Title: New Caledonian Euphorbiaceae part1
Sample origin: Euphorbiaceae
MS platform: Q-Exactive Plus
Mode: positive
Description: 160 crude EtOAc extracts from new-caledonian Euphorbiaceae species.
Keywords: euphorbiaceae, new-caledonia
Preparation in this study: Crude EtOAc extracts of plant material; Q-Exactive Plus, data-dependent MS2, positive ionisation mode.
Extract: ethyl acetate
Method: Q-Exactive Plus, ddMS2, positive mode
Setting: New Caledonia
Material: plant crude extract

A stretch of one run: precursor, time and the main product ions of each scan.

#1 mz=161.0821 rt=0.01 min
>33%: m/z 68.0500, 93.0451, 120.0557, 121.0640, 161.0822
8-33%: m/z 54.0344, 79.0295, 92.0497, 95.0607, 96.0447, 119.0604, 134.0710
<8%: m/z 67.0295, 69.0451, 80.0499, 81.0452, 84.9403, 94.0402, 105.0456, 107.0604, 108.0557, 111.0552, 136.0509

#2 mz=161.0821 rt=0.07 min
>33%: m/z 68.0499, 93.0451, 120.0558, 161.0821
8-33%: m/z 54.0344, 79.0295, 95.0605, 96.0447, 119.0607, 121.0640, 134.0710
<8%: m/z 66.0345, 67.0296, 69.0451, 92.0495, 107.0609, 108.0560, 111.0550

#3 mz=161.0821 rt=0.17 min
>33%: m/z 68.0500, 93.0451, 120.0558, 161.0821
8-33%: m/z 54.0346, 69.0453, 79.0295, 95.0607, 96.0448, 108.0558, 111.0554, 119.0605, 121.0639, 134.0713
<8%: m/z 52.0187, 67.0297, 78.0346, 92.0499, 94.0530, 105.0450, 107.0606, 136.0509, 146.0589

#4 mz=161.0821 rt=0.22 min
>33%: m/z 68.0500, 93.0451, 120.0557, 161.0822
8-33%: m/z 54.0345, 79.0297, 95.0605, 96.0448, 111.0554, 119.0607, 121.0637, 134.0710
<8%: m/z 67.0296, 69.0453, 92.0500, 94.0527, 105.0452, 107.0606, 108.0558, 110.0602, 136.0509

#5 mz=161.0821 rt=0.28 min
>33%: m/z 68.0500, 93.0452, 120.0557, 161.0821
8-33%: m/z 54.0346, 69.0453, 92.0499, 95.0610, 96.0447, 111.0556, 119.0605, 121.0637, 134.0714
<8%: m/z 57.0452, 66.0347, 67.0297, 71.0449, 79.0293, 80.0501, 94.0403, 94.0531, 105.0449, 108.0559, 110.0601, 121.0407, 133.0637

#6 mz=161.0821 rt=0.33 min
>33%: m/z 68.0501, 93.0451, 120.0558, 161.0821
8-33%: m/z 54.0346, 67.0295, 79.0296, 92.0499, 95.0608, 96.0447, 111.0555, 119.0605, 121.0641, 134.0713
<8%: m/z 56.0502, 66.0343, 69.0452, 81.0450, 94.0403, 94.0528, 107.0335, 107.0607, 108.0559, 136.0505

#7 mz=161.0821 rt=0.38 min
>33%: m/z 68.0501, 93.0451, 120.0557, 161.0822
8-33%: m/z 54.0345, 69.0453, 79.0296, 95.0606, 96.0448, 119.0603, 121.0636, 134.0709
<8%: m/z 66.0341, 67.0296, 92.0499, 94.0530, 107.0606, 108.0556, 111.0551, 134.0619, 135.0834, 136.0511

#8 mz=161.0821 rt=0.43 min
>33%: m/z 68.0499, 93.0450, 120.0557, 161.0822
8-33%: m/z 54.0346, 92.0500, 95.0606, 96.0446, 111.0553, 119.0603, 121.0635, 134.0709
<8%: m/z 52.0189, 69.0452, 79.0295, 87.8863, 108.0563

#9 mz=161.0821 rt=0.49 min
>33%: m/z 68.0500, 93.0451, 120.0557, 121.0638, 161.0822
8-33%: m/z 95.0606, 96.0447, 119.0605, 134.0709
<8%: m/z 54.0345, 66.0343, 67.0294, 69.0453, 79.0295, 88.0620, 92.0499, 107.0606, 111.0554, 136.0508, 136.1514, 144.0555

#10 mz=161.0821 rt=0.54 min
>33%: m/z 68.0501, 93.0451, 120.0558, 161.0822
8-33%: m/z 54.0344, 69.0452, 79.0295, 92.0498, 95.0605, 96.0448, 111.0555, 119.0603, 121.0639, 134.0713
<8%: m/z 52.0188, 66.0344, 67.0296, 78.0346, 88.0049, 91.9946, 107.0602, 108.0559, 136.0507, 144.0554

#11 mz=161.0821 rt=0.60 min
>33%: m/z 68.0501, 93.0452, 120.0558, 161.0822
8-33%: m/z 54.0345, 79.0297, 95.0608, 96.0449, 119.0606, 121.0639, 134.0717
<8%: m/z 66.0346, 67.0298, 69.0455, 92.0499, 107.0608, 108.0555, 111.0551, 136.0506

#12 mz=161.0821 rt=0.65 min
>33%: m/z 68.0500, 93.0451, 120.0557, 161.0821
8-33%: m/z 95.0607, 96.0448, 119.0605, 121.0641, 134.0715
<8%: m/z 54.0345, 66.0345, 67.0297, 69.0452, 78.0345, 79.0296, 92.0500, 94.0403, 108.0557, 111.0555

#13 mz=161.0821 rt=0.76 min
>33%: m/z 68.0501, 93.0451, 120.0558, 121.0639, 161.0823
8-33%: m/z 54.0345, 92.0501, 95.0607, 96.0448, 119.0606, 134.0714
<8%: m/z 67.0297, 69.0455, 79.0299, 101.0199, 111.0555

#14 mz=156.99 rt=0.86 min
>33%: m/z 115.9642, 125.0025
8-33%: m/z 72.9376, 74.9381, 92.9484, 97.0079, 106.9922, 113.9639, 126.9554, 133.9745
<8%: m/z 53.9397, 73.9381, 78.9975, 90.9481, 110.0715, 114.9656, 116.0052, 116.9727, 131.9743, 133.9501, 144.9657

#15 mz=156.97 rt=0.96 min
>33%: m/z 106.9922, 115.9642, 125.0026
8-33%: m/z 53.9398, 74.9381, 78.9974, 97.0079, 110.0716, 126.9555, 133.9500, 133.9746, 144.9658
<8%: m/z 61.0112, 70.9422, 72.9376, 86.9735, 88.9528, 92.9483, 96.9381, 105.9554, 112.9762, 113.9637, 114.9656, 123.9656, 132.9583, 151.9602

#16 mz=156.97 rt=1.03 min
>33%: m/z 106.9922, 125.0026
8-33%: m/z 53.9397, 78.9975, 97.0079, 110.0714, 115.9642, 126.9556, 133.9501, 144.9655
<8%: m/z 61.0113, 69.0703, 70.9424, 72.9378, 74.9380, 86.9735, 88.9529, 92.9484, 105.9553, 111.9685, 112.9764, 113.9639, 115.9399, 123.9655, 133.9745, 151.9604

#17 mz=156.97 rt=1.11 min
>33%: m/z 106.9922, 115.9641, 125.0025
8-33%: m/z 53.9397, 74.9381, 78.9975, 97.0080, 110.0716, 126.9554, 133.9499
<8%: m/z 61.0113, 70.9421, 72.9375, 86.9733, 88.9527, 92.9484, 105.9554, 112.9762, 113.9636, 114.9482, 123.9654, 133.9743, 144.9661, 151.9608

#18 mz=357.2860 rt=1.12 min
>33%: m/z 114.0915, 227.1752, 244.2020, 340.2593, 357.2858
8-33%: m/z 96.0811, 131.1180, 209.1642, 226.1912, 322.2478, 339.2747
<8%: m/z 107.8429, 113.1079, 227.1978

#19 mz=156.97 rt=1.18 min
>33%: m/z 97.0079, 106.9921, 125.0025
8-33%: m/z 53.9398, 74.9380, 78.9975, 115.9641, 126.9554, 133.9497, 144.9658
<8%: m/z 86.9735, 88.9528, 97.0651, 105.9552, 110.0713, 113.9639, 133.9743, 151.9608

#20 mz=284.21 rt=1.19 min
>33%: m/z 89.0600
8-33%: m/z 133.0856
<8%: m/z 90.0632, 103.8663, 190.1628

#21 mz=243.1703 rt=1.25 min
>33%: m/z 85.0652, 114.0915
8-33%: m/z 113.0597, 131.1180
<8%: m/z 115.0953

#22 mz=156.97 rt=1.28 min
>33%: m/z 106.9922, 115.9642, 125.0026
8-33%: m/z 53.9397, 74.9381, 78.9975, 97.0080, 110.0715, 126.9555, 133.9500, 144.9658
<8%: m/z 61.0112, 64.0636, 64.0672, 70.9423, 72.9376, 86.9735, 88.9528, 92.9485, 105.9553, 111.9680, 113.9640, 133.9744, 151.9604

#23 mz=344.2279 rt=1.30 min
>33%: m/z 89.0601
8-33%: m/z 133.0861
<8%: m/z 269.9854, 276.1362

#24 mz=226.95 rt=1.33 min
>33%: m/z 100.1123
8-33%: m/z 203.9381, 209.1649, 226.9539
<8%: m/z 83.0859, 185.9271, 208.9441

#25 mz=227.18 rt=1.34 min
>33%: m/z 100.1123
8-33%: m/z 209.1646
<8%: m/z 55.0548, 83.0859, 101.1155, 203.9389, 208.9440

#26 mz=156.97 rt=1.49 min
>33%: m/z 106.9922, 115.9642, 125.0026
8-33%: m/z 53.9398, 74.9380, 78.9975, 97.0079, 126.9554, 133.9499, 133.9747, 144.9656
<8%: m/z 70.9422, 72.9376, 86.9735, 88.9528, 92.9484, 105.9553, 110.0714, 113.9637, 123.9656, 151.9607

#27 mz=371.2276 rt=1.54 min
>33%: m/z 89.0601
8-33%: m/z 133.0859
<8%: m/z 87.0443, 90.0634, 103.0394

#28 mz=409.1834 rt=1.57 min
>33%: m/z 409.1829
<8%: m/z 51.9729, 55.0799, 386.8744

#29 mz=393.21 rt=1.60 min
>33%: m/z 393.2091
8-33%: m/z 64.9795, 149.0230, 150.0260
<8%: m/z 64.9760, 71.0858, 164.8014

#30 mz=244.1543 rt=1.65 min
>33%: m/z 85.0652, 113.0599, 114.0915
8-33%: m/z 132.1018
<8%: m/z 55.0698, 221.9316

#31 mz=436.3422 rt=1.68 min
>33%: m/z 63.9730, 63.9768, 149.0231
8-33%: m/z 189.2263, 292.9865, 406.1241

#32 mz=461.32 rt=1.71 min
>33%: m/z 89.0601, 133.0856
<8%: m/z 55.9650, 58.9991, 90.0635, 114.1215, 212.2156, 423.5195

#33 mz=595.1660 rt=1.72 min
>33%: m/z 299.0546, 329.0652, 413.0854
8-33%: m/z 353.0653, 367.0810, 383.0759, 395.0772, 431.0971, 449.1076
<8%: m/z 66.0287, 66.0317, 85.0288, 300.0577, 311.0562, 327.0493, 339.0851, 359.0771, 437.3108, 521.5792

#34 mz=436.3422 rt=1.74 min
>33%: m/z 63.9738, 63.9776, 149.0232
8-33%: m/z 54.9314, 73.0306, 157.1466, 434.1974

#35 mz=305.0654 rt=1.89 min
>33%: m/z 153.0181, 179.0338
8-33%: m/z 111.0080, 133.0283, 161.0231, 203.0339
<8%: m/z 139.0392, 151.0389, 154.0216, 171.0285, 177.0544, 180.0372, 263.0545, 287.0555, 305.0656

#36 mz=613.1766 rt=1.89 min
>33%: m/z 71.0497, 85.0289, 179.0338, 195.0288, 219.0288, 245.0440, 263.0548, 305.0653
8-33%: m/z 69.0342, 129.0547, 153.0182, 203.0339, 287.0559, 317.0649
<8%: m/z 57.0342, 97.0288, 151.0394, 165.0186, 177.0536, 180.0371, 196.0320, 221.0442, 237.0370, 261.0401, 281.0661, 292.0909, 303.7824, 311.0551, 329.0652, 334.0912, 370.1869, 371.0761, 397.0922, 439.0771, 535.4355

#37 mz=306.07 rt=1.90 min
>33%: m/z 153.0181, 179.0337
8-33%: m/z 111.0079, 133.0284, 154.0214, 161.0231, 180.0371, 203.0338
<8%: m/z 139.0387, 151.0390, 171.0288, 175.0391, 177.0545, 204.0369, 287.0550

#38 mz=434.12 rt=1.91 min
>33%: m/z 283.0598, 284.0635, 313.0705, 314.0738
8-33%: m/z 295.0601, 309.0751, 323.0908, 324.0940, 337.0705, 338.0742, 349.0712, 361.0695, 379.0807
<8%: m/z 267.0659, 271.0588, 285.0661, 296.0630, 297.0749, 309.0402, 310.0782, 311.0552, 315.0752, 325.0708, 333.0761, 350.0740, 351.0858, 352.0890, 362.0747, 367.0808, 368.0836, 380.0829, 397.0910, 398.0949

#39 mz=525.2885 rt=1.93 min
>33%: m/z 525.2882
8-33%: m/z 63.8690
<8%: m/z 63.8655, 96.7745, 105.0430, 362.5280, 465.9158

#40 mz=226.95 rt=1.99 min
>33%: m/z 64.0618
8-33%: m/z 185.9272, 203.9380, 208.9420
<8%: m/z 116.0369, 140.9625, 205.9250
